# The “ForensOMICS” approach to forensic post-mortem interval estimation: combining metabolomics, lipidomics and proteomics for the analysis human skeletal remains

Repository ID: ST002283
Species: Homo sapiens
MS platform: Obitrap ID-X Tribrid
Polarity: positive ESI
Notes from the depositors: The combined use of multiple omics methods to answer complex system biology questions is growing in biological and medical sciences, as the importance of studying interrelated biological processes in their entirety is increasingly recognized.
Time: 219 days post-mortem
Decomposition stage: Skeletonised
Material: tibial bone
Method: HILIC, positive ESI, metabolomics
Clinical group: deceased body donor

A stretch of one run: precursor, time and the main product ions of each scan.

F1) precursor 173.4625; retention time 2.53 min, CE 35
147.3626 999
173.4596 922
147.3520 649
147.3719 630
147.3824 437
106.0306 411
147.4789 380
115.4191 369
147.3424 359
66.3566 358

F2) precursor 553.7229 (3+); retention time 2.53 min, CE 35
173.4618 999
355.0689 328
371.1009 296
177.1113 291
450.2185 151
223.0625 145
467.2416 137
221.1370 129
285.0082 124
1528.3262 119

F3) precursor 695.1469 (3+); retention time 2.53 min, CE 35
173.4601 999
177.1114 227
1242.3627 156
1213.8910 140
1688.2820 136
1746.5253 128
1154.9272 128
1034.6498 125
407.8445 124
357.4553 118

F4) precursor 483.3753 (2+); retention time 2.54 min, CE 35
133.0852 999
177.1112 503
173.4633 502
340.2073 456
283.1747 404
147.3527 363
284.1771 347
147.3724 325
147.3431 303
147.3642 274

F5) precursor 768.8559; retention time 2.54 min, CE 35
133.0850 999
253.2199 835
89.0593 818
237.1539 794
214.2331 764
218.8922 699
187.9453 614

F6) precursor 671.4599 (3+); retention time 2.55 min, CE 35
173.4631 999
177.1107 589
1073.2289 539
1249.1556 490
345.2572 490
296.4602 457
261.9676 451
164.8596 451
195.7541 443
248.9396 408

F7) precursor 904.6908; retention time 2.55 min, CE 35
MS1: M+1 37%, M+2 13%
888.6639 999
243.1190 820
411.7330 581
582.4442 559
251.7642 524
157.8574 496
258.0621 493
176.9074 489
199.1719 461
133.0853 453

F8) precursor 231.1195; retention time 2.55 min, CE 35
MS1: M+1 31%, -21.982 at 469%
231.1196 999
198.1109 154
129.9064 147
161.9769 129
128.9467 122
135.8780 116
90.9386 108

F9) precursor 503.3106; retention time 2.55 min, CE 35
89.0592 999
73.0280 925
464.9602 471
373.2787 424
180.1050 394
278.2928 389
232.1117 383
188.8073 377
126.8554 371
239.9912 360

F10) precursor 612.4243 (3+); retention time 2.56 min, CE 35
595.4759 999
147.3561 506
221.1375 494
173.4607 490
147.3651 422
147.3477 385
177.1107 367
147.3732 328
1128.9301 328
1603.1282 274

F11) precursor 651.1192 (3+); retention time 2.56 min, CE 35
173.4613 999
177.1115 185
1916.7802 126
376.4208 97
242.8314 97
274.1790 95
853.1734 93
431.2939 91
764.5352 89
496.1328 87

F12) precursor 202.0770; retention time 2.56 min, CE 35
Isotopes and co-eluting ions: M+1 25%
202.0768 999
140.0620 31
150.8213 31
113.0414 30
93.9537 28

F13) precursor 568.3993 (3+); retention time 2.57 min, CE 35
173.4647 999
551.4487 615
177.1112 564
173.4551 562
221.1376 291
199.1238 210
759.9778 210
497.3080 202
235.2838 195
504.2306 191

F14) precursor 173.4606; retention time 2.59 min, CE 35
173.4601 999
62.2677 107
86.6617 101
85.1014 96
58.9396 95
63.5822 89
80.7514 89
51.2155 88
51.9423 87
51.4038 87

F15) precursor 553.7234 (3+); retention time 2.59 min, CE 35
173.4596 999
221.1370 287
355.0707 264
371.0991 213
177.1114 212
251.6639 127
1168.0767 125
1231.7048 122
531.8617 112
408.7782 111

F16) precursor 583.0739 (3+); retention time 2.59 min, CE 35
173.4651 999
173.4554 847
177.1113 311
538.5342 223
221.1357 215
341.1539 194
384.1267 193
919.4765 187
290.1900 184
250.9144 173

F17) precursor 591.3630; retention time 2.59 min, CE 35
133.0855 999
89.0594 719
262.2193 401
369.6781 377
319.1459 376
515.5991 370
279.6923 359
341.2327 345

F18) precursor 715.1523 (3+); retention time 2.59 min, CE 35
173.4636 999
1182.4689 872
1460.6245 829
393.2420 818
1825.9489 798
1408.0586 772
1724.9822 736
281.6118 734
206.2242 664
173.4560 632

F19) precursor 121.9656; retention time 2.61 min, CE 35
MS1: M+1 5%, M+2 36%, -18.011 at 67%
94.0647 999
110.7751 746
77.1924 688
94.4455 666
84.4604 642
95.6337 620

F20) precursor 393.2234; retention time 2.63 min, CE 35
66.0289 999
375.3380 969
144.0786 927
320.7868 913
139.0005 845
237.1606 825
64.8830 788

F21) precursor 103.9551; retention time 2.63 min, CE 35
62.9286 999
58.0648 820
60.0803 501
77.0347 331

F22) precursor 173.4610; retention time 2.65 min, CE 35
138.0395 999
96.0832 935
88.9900 836

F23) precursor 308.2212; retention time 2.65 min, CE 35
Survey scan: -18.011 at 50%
308.2206 999
290.2106 278
165.9493 111
237.9325 107
242.0114 103
78.9566 102
103.8693 100
124.0861 99
81.9529 98
78.0459 95

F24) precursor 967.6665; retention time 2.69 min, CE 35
866.5661 999
845.4932 886
143.0109 823
334.1544 804
316.2430 778
273.9118 756
129.8874 661
151.0443 622

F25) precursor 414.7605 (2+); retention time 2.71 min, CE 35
271.1524 999
89.0592 749
173.4617 617
133.0852 458
723.2764 366
738.3332 361
733.6298 347
160.8762 336
143.0713 313
173.6299 290

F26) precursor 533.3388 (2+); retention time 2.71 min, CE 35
133.0852 999
177.1114 461
221.1374 332
199.1244 200
173.4577 170
828.5117 121
243.1507 116
679.4119 90
102.0671 89
516.3125 85

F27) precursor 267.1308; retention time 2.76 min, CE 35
267.1305 999
249.1950 521
98.9836 388
145.8516 123

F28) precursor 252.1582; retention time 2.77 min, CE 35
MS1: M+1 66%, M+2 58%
206.1530 999
252.1585 534
234.1480 410
149.0830 215
148.0742 164
143.1887 124
122.8845 121

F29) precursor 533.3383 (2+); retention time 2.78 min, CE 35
133.0852 999
177.1112 417
147.3615 413
173.4617 378
221.1373 247
147.3525 242
147.3420 203
486.6194 178
718.0623 174
427.5180 168

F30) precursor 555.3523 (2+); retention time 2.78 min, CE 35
133.0853 999
173.4573 665
177.1114 561
221.1373 224
173.4666 217
199.1242 151
546.8375 94
723.4337 93
229.6512 91
243.1507 80

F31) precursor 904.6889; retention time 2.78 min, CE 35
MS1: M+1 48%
341.3400 999
177.1114 923
328.8534 794
170.1055 750
149.0780 669
162.1140 633
102.9720 466

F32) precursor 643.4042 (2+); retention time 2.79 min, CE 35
133.0852 999
177.1114 470
221.1374 252
173.4580 220
243.1501 113
199.1245 106
251.6637 96
916.5607 90
207.6372 90
1092.6746 85

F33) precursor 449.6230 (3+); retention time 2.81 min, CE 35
133.0853 999
173.4585 757
177.1113 515
221.1372 329
518.3906 287
304.3159 267
255.4519 250
247.1529 249
195.0486 241
196.2127 239

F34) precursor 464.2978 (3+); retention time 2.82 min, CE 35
133.0852 999
177.1113 490
221.1372 344
447.4037 256
155.0984 144
173.4630 137
547.3312 130
199.1244 113
283.1737 93
131.0695 84

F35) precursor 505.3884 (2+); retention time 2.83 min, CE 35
133.0852 999
173.4613 599
362.2204 381
177.1111 322
221.1375 223
608.3812 172
199.1236 171
514.7603 162
982.3822 161
306.6954 143

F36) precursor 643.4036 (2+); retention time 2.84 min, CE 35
133.0852 999
177.1113 466
173.4596 284
221.1373 255
870.0987 177
353.2146 169
322.6711 155
866.0210 143
199.1237 135
1021.2596 133

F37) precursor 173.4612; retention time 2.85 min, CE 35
64.8868 999
69.0950 956
60.0452 904
168.9104 871

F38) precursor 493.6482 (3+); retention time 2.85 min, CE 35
173.4642 999
489.8055 959
133.0851 957
471.7943 792
381.7995 509
318.7907 462
363.7881 332
177.1112 276
221.1376 249
426.7962 230

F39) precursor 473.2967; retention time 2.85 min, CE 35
89.0592 999
133.0855 977
307.9897 579
102.9912 485
67.0714 473
415.0253 468
116.8690 449
73.9304 433
220.0489 430

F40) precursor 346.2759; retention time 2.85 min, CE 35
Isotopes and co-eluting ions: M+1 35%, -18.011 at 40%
304.2292 999
93.0361 793
117.0723 622
75.0257 511
205.1146 249
135.9515 247
320.0901 244
160.0746 239
278.1111 238
253.7372 221

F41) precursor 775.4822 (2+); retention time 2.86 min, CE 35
133.0852 999
177.1112 492
221.1373 299
173.4558 175
199.1243 164
767.4705 155
173.4659 153
775.4814 98
265.1638 97
1224.7513 97

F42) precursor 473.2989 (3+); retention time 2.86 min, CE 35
147.3458 999
147.3639 926
147.3547 895
133.0853 771
177.1106 727
1082.1737 715
922.2568 698
1224.4388 679
366.6486 637
390.2809 633

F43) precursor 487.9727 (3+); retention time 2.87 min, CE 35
173.4635 999
133.0850 507
173.4543 467
395.4638 316
925.2189 299
402.2145 288
296.3456 287
655.6198 284
331.4931 283
470.2632 275

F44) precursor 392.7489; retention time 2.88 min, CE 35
90.1179 999
63.0943 941
286.0632 766
101.9752 713

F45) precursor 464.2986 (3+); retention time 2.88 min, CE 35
133.0852 999
177.1113 508
447.4036 417
173.4622 397
221.1378 329
199.1245 168
243.1506 133
430.6519 122
339.6574 120
1145.9612 119

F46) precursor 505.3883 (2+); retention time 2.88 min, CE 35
133.0853 999
177.1113 470
221.1369 402
173.4613 313
147.3568 303
362.2215 298
503.3044 223
816.6359 215
147.3759 212
547.3288 193

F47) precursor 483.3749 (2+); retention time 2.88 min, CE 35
173.4568 999
133.0851 549
173.4664 472
221.1377 273
935.6968 220
838.6432 201
608.3875 189
531.8079 183
448.0161 180
252.2950 172

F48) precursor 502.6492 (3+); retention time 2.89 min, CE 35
173.4586 999
133.0852 282
173.4686 204
869.1641 192
831.2797 186
659.6861 171
213.5409 170
278.5471 168
412.6353 155
324.4349 149

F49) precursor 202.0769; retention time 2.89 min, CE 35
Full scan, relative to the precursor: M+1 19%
202.0768 999
169.8799 41
144.9263 39
134.8950 37
130.9382 34
114.9492 32
89.0631 29

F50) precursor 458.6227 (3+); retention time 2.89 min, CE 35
173.4571 999
173.4665 369
133.0854 158
886.0571 124
1217.5988 121
1076.6737 115
343.4109 110
1088.4739 109
554.0228 109
323.5620 108

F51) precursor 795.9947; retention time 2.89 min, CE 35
387.7171 999
198.8520 946
89.0592 780
113.1313 637
91.9491 564

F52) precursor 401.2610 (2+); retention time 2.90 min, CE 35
173.4572 999
89.0591 533
133.0852 485
173.4668 290
723.0346 247
259.0829 240
649.7697 229
177.1110 219
256.4052 213
630.5306 210

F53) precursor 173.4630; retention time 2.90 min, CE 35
114.0906 999
70.0647 779
53.9396 714
81.0608 637
67.0128 564
55.0539 515

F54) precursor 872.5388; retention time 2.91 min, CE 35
625.9669 999
485.1700 930
722.1613 920
683.9464 893
106.8496 500
97.1041 461

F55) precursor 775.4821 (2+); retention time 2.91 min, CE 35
133.0851 999
173.4561 699
177.1111 595
173.4657 587
221.1369 334
199.1242 150
243.1494 143
1137.7062 131
767.4645 125
775.4874 123

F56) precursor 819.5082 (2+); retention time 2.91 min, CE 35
173.4617 999
177.1116 189
221.1383 160
504.7263 128
1139.5465 122
199.6263 120
628.6547 120
726.1440 119
199.1250 119
481.0371 109

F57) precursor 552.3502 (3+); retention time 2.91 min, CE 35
177.1113 999
221.1374 660
199.1244 307
155.0984 302
221.6385 221
353.2145 195
243.6524 190
147.3573 186
199.6261 176
536.4547 163

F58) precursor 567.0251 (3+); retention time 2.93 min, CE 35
173.4598 999
177.1111 555
551.4507 252
221.1372 175
199.1242 162
1020.8135 118
1142.0959 111
260.1385 111
602.6887 104
156.7388 103

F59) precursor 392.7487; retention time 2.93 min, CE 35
89.0592 999
217.9964 713
73.0280 706
202.0839 694
77.9362 610
372.7585 609
147.1334 598
188.8265 592
335.0930 579
106.8863 568

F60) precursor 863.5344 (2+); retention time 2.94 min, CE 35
173.4577 999
177.1114 654
221.1372 344
199.1246 254
173.4679 249
863.5312 208
855.5182 176
175.0956 129
1533.9298 123
353.2157 121

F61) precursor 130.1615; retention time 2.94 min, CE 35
130.1584 999
88.1116 759
86.0959 32
57.0695 17

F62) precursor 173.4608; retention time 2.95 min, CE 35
95.0598 999
91.0537 563
76.9009 178
108.9901 173

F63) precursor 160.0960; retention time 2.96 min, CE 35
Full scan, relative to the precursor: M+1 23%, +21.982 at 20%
56.0491 999
58.0648 736
160.0959 352
55.0540 128
99.0436 119
71.0488 117
74.0595 112
114.0905 102

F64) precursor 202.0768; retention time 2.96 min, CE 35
202.0768 999
186.8307 42
98.9345 32

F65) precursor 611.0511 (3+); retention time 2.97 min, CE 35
173.4588 999
177.1113 648
221.1373 429
243.1502 273
199.1241 265
265.1637 185
155.0983 163
668.0287 154
873.5372 132
258.8028 128

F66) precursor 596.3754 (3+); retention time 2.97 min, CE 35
173.4618 999
177.1112 343
221.1374 284
199.1245 120
229.6507 105
327.1987 98
579.4841 97
954.6467 80
175.0954 80
243.1509 79

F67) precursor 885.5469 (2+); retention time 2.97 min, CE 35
885.5474 999
221.1374 780
177.1113 761
1268.7759 674
147.3653 577
147.3565 548
147.3741 508
173.4639 505
877.0346 416
872.7822 393

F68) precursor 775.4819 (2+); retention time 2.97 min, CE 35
133.0853 999
173.4557 648
173.4666 431
177.1114 341
221.1372 292
775.4843 137
173.4470 123
239.1468 114
131.0698 110
766.9674 110

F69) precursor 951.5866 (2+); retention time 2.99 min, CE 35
173.4594 999
177.1110 706
951.5825 624
1764.6631 574
1080.9307 544
444.0753 535
823.1001 530
1200.6378 510
528.8547 501
340.8793 472

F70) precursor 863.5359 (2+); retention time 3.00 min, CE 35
173.4626 999
177.1111 224
1034.4359 115
848.8051 114
270.9162 112
337.8625 112
314.5154 105
580.0438 103
400.6201 97
221.1366 97

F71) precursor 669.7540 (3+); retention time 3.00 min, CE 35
177.1114 999
221.1374 495
173.4637 414
173.4566 277
1752.7644 272
860.5920 269
199.1242 267
370.3079 259
543.4991 244
1107.1412 231

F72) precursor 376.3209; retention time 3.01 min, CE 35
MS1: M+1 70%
376.3201 999
359.2942 530
149.1316 313
81.0693 311
95.0852 290
135.1159 270
67.0537 251
73.8744 194
109.1004 190
83.0850 180

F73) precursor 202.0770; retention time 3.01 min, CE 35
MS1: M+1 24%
202.0767 999
102.0907 49
130.0427 34
97.9129 32
58.9617 29
75.8914 29
67.0653 27

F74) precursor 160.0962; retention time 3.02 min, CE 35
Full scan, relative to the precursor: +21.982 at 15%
56.0492 999
58.0649 629
92.0523 463
93.0361 448
160.0959 366
71.9735 313
125.8322 296

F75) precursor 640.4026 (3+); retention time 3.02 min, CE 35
177.1113 999
221.1373 831
173.4648 591
229.6502 418
173.4553 399
623.5076 383
199.1245 308
243.1500 243
397.2433 216
811.4886 213

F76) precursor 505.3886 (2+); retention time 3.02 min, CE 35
133.0851 999
173.4650 738
173.4559 593
362.2210 510
177.1112 471
221.1377 250
265.1638 228
199.1243 176
733.5692 175
403.8039 171

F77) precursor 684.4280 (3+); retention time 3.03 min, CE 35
173.4588 999
667.5337 377
177.1111 248
221.1375 191
429.0899 132
1881.3667 110
879.5733 92
341.3417 90
283.1736 89
243.1501 88

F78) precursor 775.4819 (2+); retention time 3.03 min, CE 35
173.4587 999
133.0851 352
221.1376 150
173.4677 129
177.1115 114
265.1624 73
318.2249 73
339.0391 72
437.7689 70
1015.8259 68

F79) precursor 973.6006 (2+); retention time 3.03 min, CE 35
173.4597 999
1023.6041 476
291.3315 440
334.8335 438
279.5912 430
277.8484 414
244.7858 407
202.3964 398
283.6988 387
169.5059 352

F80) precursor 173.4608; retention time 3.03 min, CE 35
95.0598 999
82.0520 507
164.8612 506
55.9690 501
65.0374 487
88.0242 454
162.1916 434

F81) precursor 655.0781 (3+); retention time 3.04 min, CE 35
173.4569 999
177.1114 870
173.4663 508
1821.8392 422
917.8052 353
1110.3101 330
221.1373 330
546.9540 323
1571.1759 308
1785.9014 302

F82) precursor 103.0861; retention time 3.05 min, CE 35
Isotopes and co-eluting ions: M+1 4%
86.0595 999

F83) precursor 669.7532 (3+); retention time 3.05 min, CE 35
173.4576 999
177.1111 456
221.1371 312
173.4684 302
353.2159 222
1055.3768 142
1610.3290 135
1290.0057 131
494.9280 126
1781.5706 123

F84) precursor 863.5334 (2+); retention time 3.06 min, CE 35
173.4636 999
173.4547 250
177.1113 121
546.5555 118
609.4846 115
263.2669 115
1488.4722 112
596.1201 111
1146.5638 110
221.1369 109

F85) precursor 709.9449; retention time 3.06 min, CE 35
89.0598 999
133.0862 694
177.1129 368
87.0442 324
664.4596 167
221.1397 137
467.2697 116
351.8439 115
669.6466 113
368.7047 112

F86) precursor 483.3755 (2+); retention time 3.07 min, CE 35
173.4602 999
133.0851 218
283.1738 152
262.7512 119
468.1767 118
588.5755 111
520.2067 107
285.9551 107
516.4750 105
317.0598 104

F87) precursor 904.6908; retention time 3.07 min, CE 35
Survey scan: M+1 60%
133.0854 999
345.1830 589
888.6622 485
714.2736 459
364.6673 430
184.8067 406
176.0963 399

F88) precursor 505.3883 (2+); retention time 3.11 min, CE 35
133.0852 999
173.4605 506
177.1111 475
503.3048 221
199.1241 194
855.2699 145
739.4857 141
459.2868 138
896.1309 134
271.7785 133

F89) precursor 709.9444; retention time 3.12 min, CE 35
89.0599 999
133.0863 590
87.0442 516
177.1120 332
103.0389 296
339.1140 188
87.0414 178
410.3090 154
215.9419 151
626.9656 151

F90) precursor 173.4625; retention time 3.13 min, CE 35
173.4643 999
120.6676 485
146.7853 478
68.6112 476
127.0682 464
126.8002 447
72.3027 410
101.1441 410
149.5944 401
77.4389 396

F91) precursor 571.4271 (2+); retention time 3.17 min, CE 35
133.0851 999
173.4606 413
177.1115 339
223.7753 264
455.8371 236
975.2046 200
224.1559 194
546.5128 193
280.2983 187
149.1719 186

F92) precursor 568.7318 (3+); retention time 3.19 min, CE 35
173.4595 999
1058.9384 694
466.2328 645
578.9461 609
964.8182 607
1215.4198 581
551.4514 569
476.5492 565
1190.7839 543
396.1617 532

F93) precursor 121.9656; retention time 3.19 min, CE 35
79.0538 999
53.0383 501
107.0726 388
93.0569 342
94.0646 321
118.8799 261

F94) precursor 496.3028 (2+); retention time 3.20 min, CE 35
283.1734 999
147.3573 935
173.4580 783
133.0853 775
147.3476 723
147.3760 667
931.4694 583
147.3667 579
303.9538 538
647.2588 513

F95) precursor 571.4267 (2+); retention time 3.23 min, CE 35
133.0851 999
177.1111 460
173.4592 409
147.3476 320
147.3572 315
147.3660 283
147.3751 263
889.7570 246
267.1787 240
283.1733 226

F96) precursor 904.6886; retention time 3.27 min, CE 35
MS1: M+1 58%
888.6652 999
133.0851 721
824.4592 676
488.5432 629
547.9496 618
389.1752 566
479.7365 552
432.9810 534
324.3130 526
323.9714 513

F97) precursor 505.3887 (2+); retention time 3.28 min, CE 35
133.0851 999
173.4621 737
177.1111 477
362.2217 343
221.1371 258
199.1241 225
243.1506 169
547.3301 159
327.2022 147
283.1749 145

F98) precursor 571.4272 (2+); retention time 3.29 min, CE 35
133.0852 999
173.4619 426
177.1112 381
221.1368 315
563.4147 215
178.1147 183
563.9193 150
180.5605 144
391.3605 133
407.0471 133

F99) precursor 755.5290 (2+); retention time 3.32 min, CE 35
133.0852 999
147.3599 473
147.3501 376
173.4576 361
177.1109 351
147.3419 318
147.3684 298
323.4674 296
435.3963 294
746.7100 289

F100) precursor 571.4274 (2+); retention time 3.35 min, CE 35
133.0852 999
173.4639 955
177.1115 438
173.4546 329
178.1150 179
221.1373 170
610.3886 158
723.4411 156
362.8726 152
247.3294 145

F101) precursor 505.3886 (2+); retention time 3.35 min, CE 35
173.4570 999
133.0852 966
177.1112 568
173.4663 433
362.2216 417
221.1373 316
591.3542 222
547.3270 174
774.6228 172
635.3777 163

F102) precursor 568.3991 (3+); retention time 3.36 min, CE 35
173.4585 999
551.4515 303
177.1112 209
1147.4366 139
1601.9025 128
451.2028 122
344.7332 119
404.3718 119
238.0665 113
1346.0293 113

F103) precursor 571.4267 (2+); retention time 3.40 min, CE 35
173.4630 999
133.0852 963
177.1113 406
221.1374 381
905.6948 185
595.8904 172
381.3807 168
716.4125 167
199.1242 165
180.8254 153

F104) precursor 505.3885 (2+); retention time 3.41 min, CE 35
133.0853 999
177.1113 466
147.3620 278
199.1245 256
362.2210 240
147.3521 229
503.3046 218
661.8135 183
221.1375 174
622.2695 168

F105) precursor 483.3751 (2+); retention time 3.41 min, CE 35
173.4568 999
133.0851 666
173.4664 478
283.1744 412
177.1115 246
494.0308 229
221.1382 226
284.1771 217
450.5941 215
475.9137 209

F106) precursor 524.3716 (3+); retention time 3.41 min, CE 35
507.4238 999
133.0851 625
173.4589 420
147.3557 401
147.3746 362
147.3467 303
147.3650 299
495.3600 254
1122.1779 250
604.5828 229

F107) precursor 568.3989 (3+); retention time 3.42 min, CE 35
551.4493 999
147.3587 657
173.4590 642
147.3673 556
177.1114 510
194.1386 471
147.3493 437
373.0083 404
878.2338 355
601.4369 350

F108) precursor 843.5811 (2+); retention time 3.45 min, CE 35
173.4630 999
173.4537 162
177.1115 123
256.7530 112
300.7220 106
1535.0713 105
544.9611 100
843.5815 98
1488.5291 97
616.9821 96

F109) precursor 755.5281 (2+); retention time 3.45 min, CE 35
133.0851 999
173.4595 712
147.3563 676
147.3662 509
147.3747 504
177.1111 483
147.3478 436
781.5388 350
226.4414 347
458.6678 333

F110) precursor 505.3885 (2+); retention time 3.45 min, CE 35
173.4587 999
133.0852 794
177.1113 465
221.1374 308
362.2222 291
134.0888 139
591.3573 126
656.5431 122
1009.0486 115
235.3403 114

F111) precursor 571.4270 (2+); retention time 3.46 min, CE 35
173.4634 999
133.0852 697
177.1113 367
221.1374 296
563.4149 291
173.4533 239
199.1246 162
317.8534 138
620.7286 134
369.5227 128

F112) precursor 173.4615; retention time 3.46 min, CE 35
173.4578 999
57.8532 672
173.4652 656
144.7501 643
85.6490 639
92.5295 628
75.2153 609
65.9379 594
75.8153 571
152.2068 563

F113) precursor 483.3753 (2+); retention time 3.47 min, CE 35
173.4603 999
340.2079 248
133.0851 238
177.1113 214
678.7442 106
221.1358 101
503.3053 99
378.4780 96
460.1321 96
306.8341 94

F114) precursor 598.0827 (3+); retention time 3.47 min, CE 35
173.4601 999
580.4850 144
1660.5751 128
1534.5513 125
236.3590 117
472.3211 117
1231.6000 110
697.0568 110
626.4951 109
522.6783 104

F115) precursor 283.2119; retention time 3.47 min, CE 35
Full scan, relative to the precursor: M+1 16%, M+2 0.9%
70.0647 999
112.0862 307
283.2117 66

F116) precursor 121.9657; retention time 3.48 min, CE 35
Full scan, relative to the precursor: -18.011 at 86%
82.0520 999
107.0721 751
93.0567 674
94.0645 652
79.0540 553
51.0348 537
81.0260 453

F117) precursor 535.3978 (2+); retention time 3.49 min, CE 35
173.4608 999
133.0852 246
177.1113 231
809.3400 111
838.9332 103
330.6588 96
780.1696 94
786.9023 92
977.1197 91
272.6114 89

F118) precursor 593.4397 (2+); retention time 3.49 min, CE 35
133.0853 999
173.4588 892
147.3541 685
806.7479 659
177.1115 626
147.3643 603
1185.8507 586
147.3446 518
331.0640 486
587.8994 474
